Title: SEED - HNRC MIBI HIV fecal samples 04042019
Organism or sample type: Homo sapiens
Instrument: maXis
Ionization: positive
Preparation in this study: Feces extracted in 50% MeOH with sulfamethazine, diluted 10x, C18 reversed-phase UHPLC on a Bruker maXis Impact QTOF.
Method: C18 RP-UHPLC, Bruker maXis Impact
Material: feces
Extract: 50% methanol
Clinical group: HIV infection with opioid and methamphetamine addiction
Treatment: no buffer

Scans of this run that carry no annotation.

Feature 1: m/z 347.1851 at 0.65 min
0-10%	154.086
10-40%	72.082 84.044 84.079 86.095 105.069 150.089 168.102 179.080 201.123 209.131 267.132 345.191
40-100%	186.112

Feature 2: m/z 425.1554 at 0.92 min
0-10%	119.049 170.080 217.091
10-40%	148.047 216.086 279.120
40-100%	147.044

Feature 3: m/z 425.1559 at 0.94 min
0-10%	170.082 279.121
10-40%	119.048 148.046 216.087
40-100%	147.043

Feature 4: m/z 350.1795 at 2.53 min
10-40%	72.082 116.071 160.075 181.093 193.099 205.018
40-100%	84.080 110.072 130.087 132.081 136.076 143.078 179.082 291.135

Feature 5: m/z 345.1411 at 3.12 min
0-10%	84.080 130.089 131.069 160.073 185.163 243.116 281.124 301.151 327.131
10-40%	72.082 86.097 207.050
40-100%	204.062 345.142

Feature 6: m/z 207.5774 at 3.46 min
0-10%	84.081 197.027 197.076 200.031
10-40%	151.053 154.065 169.065 177.057 179.067 198.036 199.043
40-100%	113.107 178.065 196.074

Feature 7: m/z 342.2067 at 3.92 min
0-10%	95.085 120.079 156.081 168.081 170.097 182.102 212.106 213.119 217.070 263.146 281.171
10-40%	280.168 298.182
40-100%	342.205

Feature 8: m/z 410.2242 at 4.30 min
0-10%	136.074 145.103 148.076 158.087 164.072 180.102 184.105 261.138 271.145
10-40%	114.065 166.094 229.131 344.168
40-100%	343.165

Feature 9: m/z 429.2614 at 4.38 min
0-10%	148.116 161.134 166.084 211.144 255.214 273.222 354.251 411.253 412.326 414.334 427.233
10-40%	353.246 371.260
40-100%	429.263

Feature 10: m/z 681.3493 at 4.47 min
10-40%	204.101 264.086 317.188 383.160 389.168 391.186 556.263
40-100%	192.101 208.097 266.102 301.155 331.165 343.166 344.171

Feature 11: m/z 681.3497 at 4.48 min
10-40%	208.096 264.087 317.186 344.170 383.159 389.171 395.162 520.244 556.266
40-100%	192.101 266.103 301.155 331.165 343.166

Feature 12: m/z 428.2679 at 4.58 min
0-10%	145.101 161.132 337.254 371.253 372.263
10-40%	147.117 159.115 213.163 353.248 354.250 356.265 373.271 428.264
40-100%	355.263

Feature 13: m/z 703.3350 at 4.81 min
0-10%	290.104 507.242 592.320
10-40%	343.165 381.144 456.185 579.253 580.262 591.319 703.334
40-100%	453.166 454.173 455.180 578.248

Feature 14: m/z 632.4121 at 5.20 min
0-10%	245.154 337.252 357.269 429.231 431.277 466.257
10-40%	356.266 373.273 447.242 448.243 465.252
40-100%	355.262

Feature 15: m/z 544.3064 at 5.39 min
0-10%	163.116 357.281 383.196
10-40%	142.938 485.229
40-100%	162.112

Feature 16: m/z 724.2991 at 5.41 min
0-10%	273.128 337.229 418.146 437.149 570.279 662.301
10-40%	271.144 277.216 299.138 335.221 436.151 569.275 706.295
40-100%	724.298

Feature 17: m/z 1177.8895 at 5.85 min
10-40%	358.282 375.289
40-100%	357.279

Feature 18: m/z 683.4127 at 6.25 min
0-10%	188.072 495.365
40-100%	683.414

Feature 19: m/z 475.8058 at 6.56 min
40-100%	89.055 121.064 133.090 144.076 161.131 165.091 191.106 229.193 233.191 437.332 438.343 455.347 456.349

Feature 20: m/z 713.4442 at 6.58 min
0-10%	165.089
40-100%	713.445

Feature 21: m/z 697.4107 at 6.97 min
0-10%	345.242 661.464
40-100%	697.414

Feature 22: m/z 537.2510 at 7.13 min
0-10%	357.279 478.240 479.357 480.347
40-100%	537.247

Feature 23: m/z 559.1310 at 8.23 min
0-10%	223.063 224.060 225.060 227.042 283.049 285.011 301.060 301.210 355.075 356.065 357.066 358.072 359.068
40-100%	559.130

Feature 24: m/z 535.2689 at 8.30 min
0-10%	223.066 355.070 435.253 447.217 448.221 461.237 462.241 492.273 508.273
10-40%	507.274
40-100%	535.269

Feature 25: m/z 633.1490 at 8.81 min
0-10%	223.063 225.059 266.999 268.995 281.048 285.008 299.061 301.060 333.117 355.070 356.072 358.067
10-40%	357.068
40-100%	633.150

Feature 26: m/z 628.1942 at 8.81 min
10-40%	225.042 266.996 281.051 282.054 285.007 299.060 341.016 356.069 357.069 359.028 371.099 625.395
40-100%	223.063 355.070

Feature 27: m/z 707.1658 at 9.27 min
0-10%	184.895 223.064 299.065 346.792 355.070 356.069 357.074 361.019 371.102 431.087 705.512
40-100%	707.169

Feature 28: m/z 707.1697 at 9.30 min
0-10%	73.045 147.061 184.892 281.052 284.812 287.010 341.020 342.030 355.065 356.069 361.023 372.100
10-40%	357.068
40-100%	707.169

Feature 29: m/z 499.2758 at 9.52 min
0-10%	162.907
10-40%	184.888
40-100%	499.275

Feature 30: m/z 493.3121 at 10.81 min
0-10%	82.944 206.894 490.384
40-100%	493.312
